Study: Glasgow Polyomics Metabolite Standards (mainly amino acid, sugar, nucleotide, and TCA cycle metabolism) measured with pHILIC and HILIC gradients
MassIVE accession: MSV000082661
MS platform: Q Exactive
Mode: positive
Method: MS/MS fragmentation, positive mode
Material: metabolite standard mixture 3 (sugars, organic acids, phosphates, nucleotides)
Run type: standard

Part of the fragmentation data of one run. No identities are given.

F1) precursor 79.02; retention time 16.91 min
(61.0109 | 237) / (62.0187 | 74) / (62.9902 | 38) / (63.9979 | 999) / (79.0212 | 799)

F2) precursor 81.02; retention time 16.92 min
(63.0067 | 246) / (64.0145 | 75) / (64.9859 | 36) / (65.9937 | 999) / (81.0170 | 824)

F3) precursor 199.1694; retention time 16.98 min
(53.0026 | 118) / (55.0546 | 177) / (57.0702 | 25) / (69.0700 | 999) / (71.0492 | 29) / (83.0856 | 39) / (111.1169 | 336)

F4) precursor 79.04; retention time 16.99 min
(61.0109 | 226) / (62.0187 | 73) / (62.9901 | 36) / (63.9979 | 999)

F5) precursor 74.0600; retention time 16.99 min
(56.0498 | 999) / (74.0601 | 430)

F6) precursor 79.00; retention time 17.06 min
(61.0109 | 239) / (62.0187 | 70) / (62.9901 | 37) / (63.9979 | 999)

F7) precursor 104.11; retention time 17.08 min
(58.0655 | 143) / (59.0733 | 31) / (60.0811 | 572) / (62.9293 | 14) / (104.1070 | 999)

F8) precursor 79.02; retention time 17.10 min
(61.0109 | 247) / (62.0187 | 74) / (62.9902 | 38) / (63.9980 | 999) / (79.0212 | 799)

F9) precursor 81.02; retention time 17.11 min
(63.0067 | 245) / (64.0145 | 72) / (64.9859 | 35) / (65.9937 | 999) / (81.0170 | 823)

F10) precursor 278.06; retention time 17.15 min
(53.0390 | 192) / (81.0335 | 484) / (98.9842 | 22) / (109.0285 | 999)

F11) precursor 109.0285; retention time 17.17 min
(51.0234 | 62) / (53.0390 | 999) / (81.0336 | 881) / (109.0285 | 161)

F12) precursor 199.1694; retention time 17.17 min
(53.0026 | 117) / (55.0546 | 206) / (57.0702 | 24) / (69.0700 | 999) / (71.0493 | 23) / (83.0856 | 40) / (111.1169 | 327)

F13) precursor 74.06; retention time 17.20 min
(56.0498 | 999) / (74.0600 | 238)

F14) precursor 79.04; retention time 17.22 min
(61.0109 | 244) / (62.0187 | 76) / (62.9901 | 40) / (63.9979 | 999)

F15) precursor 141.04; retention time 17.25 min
(56.9651 | 233) / (62.9901 | 57) / (63.9980 | 130) / (79.0212 | 55) / (81.0171 | 48) / (95.0604 | 74) / (98.9842 | 999) / (99.9882 | 48) / (113.0427 | 43) / (116.9948 | 48) / (141.0375 | 20)

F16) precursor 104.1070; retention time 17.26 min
(58.0655 | 116) / (59.0733 | 26) / (60.0811 | 580) / (104.1070 | 999)

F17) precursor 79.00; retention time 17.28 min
(61.0109 | 236) / (62.0187 | 73) / (62.9902 | 38) / (63.9979 | 999)

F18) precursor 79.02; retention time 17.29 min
(61.0109 | 239) / (62.0187 | 75) / (62.9901 | 39) / (63.9979 | 999) / (79.0212 | 799)

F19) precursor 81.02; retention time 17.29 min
(63.0067 | 250) / (64.0145 | 80) / (64.9859 | 39) / (65.9937 | 999) / (81.0170 | 800)

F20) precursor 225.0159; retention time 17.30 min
(51.0234 | 30) / (53.0390 | 489) / (81.0336 | 731) / (109.0285 | 999)

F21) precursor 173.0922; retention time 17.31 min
(53.0026 | 20) / (53.0390 | 99) / (55.0182 | 456) / (56.0498 | 26) / (60.0446 | 48) / (68.0496 | 293) / (69.0336 | 58) / (72.0444 | 90) / (73.0284 | 103) / (86.0600 | 999) / (96.0443 | 76) / (97.0284 | 21) / (114.0549 | 995) / (132.0655 | 389)

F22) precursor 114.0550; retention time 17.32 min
(53.0026 | 31) / (55.0182 | 999) / (56.0498 | 58) / (60.0447 | 56) / (68.0496 | 425) / (69.0337 | 74) / (72.0445 | 52) / (84.0444 | 29) / (86.0601 | 809) / (96.0444 | 98) / (97.0285 | 29) / (114.0551 | 161)

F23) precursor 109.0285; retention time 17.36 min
(51.0234 | 57) / (53.0390 | 999) / (81.0335 | 998) / (109.0285 | 162)

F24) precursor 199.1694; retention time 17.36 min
(53.0026 | 105) / (55.0546 | 151) / (57.0702 | 24) / (69.0700 | 999) / (71.0493 | 26) / (83.0856 | 31) / (111.1169 | 295)

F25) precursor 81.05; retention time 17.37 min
(63.0067 | 253) / (64.0145 | 78) / (64.9859 | 39) / (65.9937 | 999) / (81.0529 | 181)

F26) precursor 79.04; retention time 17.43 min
(61.0109 | 242) / (62.0187 | 73) / (62.9901 | 37) / (63.9979 | 999)

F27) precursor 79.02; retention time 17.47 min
(61.0109 | 235) / (62.0187 | 75) / (62.9901 | 36) / (63.9979 | 999) / (79.0212 | 762)

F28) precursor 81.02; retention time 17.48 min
(63.0067 | 249) / (64.0145 | 71) / (64.9859 | 37) / (65.9937 | 999) / (81.0170 | 804)

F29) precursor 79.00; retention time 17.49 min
(61.0109 | 243) / (62.0187 | 80) / (62.9902 | 39) / (63.9979 | 999)

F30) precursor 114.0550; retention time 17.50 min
(55.0182 | 999) / (56.0498 | 38) / (60.0447 | 78) / (68.0496 | 397) / (69.0336 | 50) / (72.0445 | 49) / (86.0601 | 724) / (96.0445 | 87) / (114.0550 | 203)

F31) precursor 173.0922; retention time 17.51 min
(53.0026 | 24) / (53.0390 | 103) / (55.0182 | 462) / (56.0498 | 26) / (60.0447 | 51) / (68.0496 | 306) / (69.0336 | 55) / (72.0444 | 92) / (73.0284 | 111) / (86.0600 | 999) / (96.0444 | 71) / (97.0284 | 24) / (114.0550 | 911) / (132.0655 | 354)

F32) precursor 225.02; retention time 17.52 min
(51.0234 | 30) / (53.0390 | 480) / (81.0336 | 765) / (109.0285 | 999)

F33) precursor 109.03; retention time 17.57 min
(51.0234 | 63) / (53.0390 | 999) / (81.0336 | 960) / (109.0285 | 152)

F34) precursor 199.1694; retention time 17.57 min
(53.0026 | 121) / (55.0546 | 209) / (57.0703 | 24) / (69.0700 | 999) / (71.0492 | 28) / (83.0856 | 30) / (111.1169 | 312)

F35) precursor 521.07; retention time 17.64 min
(53.0390 | 220) / (81.0335 | 511) / (98.9842 | 22) / (109.0285 | 999)

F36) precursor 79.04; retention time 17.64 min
(61.0109 | 224) / (62.0187 | 75) / (62.9902 | 37) / (63.9979 | 999)

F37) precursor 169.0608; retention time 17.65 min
(54.0342 | 156) / (55.0182 | 31) / (68.0496 | 62) / (70.0651 | 24) / (81.0448 | 52) / (81.0699 | 23) / (82.0287 | 26) / (84.0444 | 42) / (95.0604 | 286) / (96.0444 | 42) / (96.0682 | 161) / (97.0760 | 221) / (123.0553 | 999) / (125.0710 | 150) / (169.0608 | 81)

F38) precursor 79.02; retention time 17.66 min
(61.0109 | 236) / (62.0187 | 70) / (62.9901 | 36) / (63.9979 | 999) / (79.0212 | 795)

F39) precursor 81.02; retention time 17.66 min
(63.0066 | 236) / (64.0145 | 74) / (64.9859 | 36) / (65.9937 | 999) / (81.0170 | 810)

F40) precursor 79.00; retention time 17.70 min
(61.0109 | 235) / (62.0187 | 73) / (62.9901 | 36) / (63.9979 | 999)

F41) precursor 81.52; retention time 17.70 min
(63.0067 | 226) / (64.0145 | 80) / (64.9859 | 40) / (65.9937 | 999)

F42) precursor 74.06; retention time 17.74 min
(56.0498 | 521) / (57.0338 | 11) / (57.0450 | 13) / (57.0702 | 53) / (58.0655 | 44) / (59.0732 | 28) / (74.0601 | 999)

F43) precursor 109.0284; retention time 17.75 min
(51.0234 | 52) / (53.0390 | 999) / (81.0335 | 899) / (109.0285 | 150)

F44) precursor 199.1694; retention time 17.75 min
(53.0026 | 124) / (55.0546 | 170) / (57.0702 | 31) / (69.0700 | 999) / (71.0492 | 34) / (83.0855 | 32) / (111.1168 | 312)

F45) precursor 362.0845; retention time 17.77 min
(53.0390 | 189) / (81.0335 | 506) / (98.9842 | 25) / (109.0284 | 999)

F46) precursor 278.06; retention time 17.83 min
(53.0390 | 201) / (81.0335 | 471) / (98.9843 | 23) / (109.0285 | 999)

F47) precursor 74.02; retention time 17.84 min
(56.0499 | 999) / (57.0703 | 29) / (74.0237 | 35)

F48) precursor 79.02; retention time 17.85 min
(61.0109 | 239) / (62.0187 | 72) / (62.9902 | 39) / (63.9980 | 999) / (79.0212 | 816)

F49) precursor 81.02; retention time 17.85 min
(63.0067 | 237) / (64.0145 | 75) / (64.9859 | 39) / (65.9937 | 999) / (81.0170 | 806)

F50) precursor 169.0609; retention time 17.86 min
(54.0342 | 146) / (55.0182 | 36) / (56.0497 | 25) / (68.0496 | 62) / (70.0652 | 37) / (81.0447 | 67) / (81.0699 | 27) / (84.0445 | 61) / (95.0604 | 255) / (96.0443 | 50) / (96.0682 | 156) / (97.0761 | 263) / (123.0553 | 999) / (125.0710 | 191) / (169.0608 | 133)

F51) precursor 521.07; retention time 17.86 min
(53.0390 | 220) / (81.0336 | 507) / (98.9841 | 20) / (109.0285 | 999)
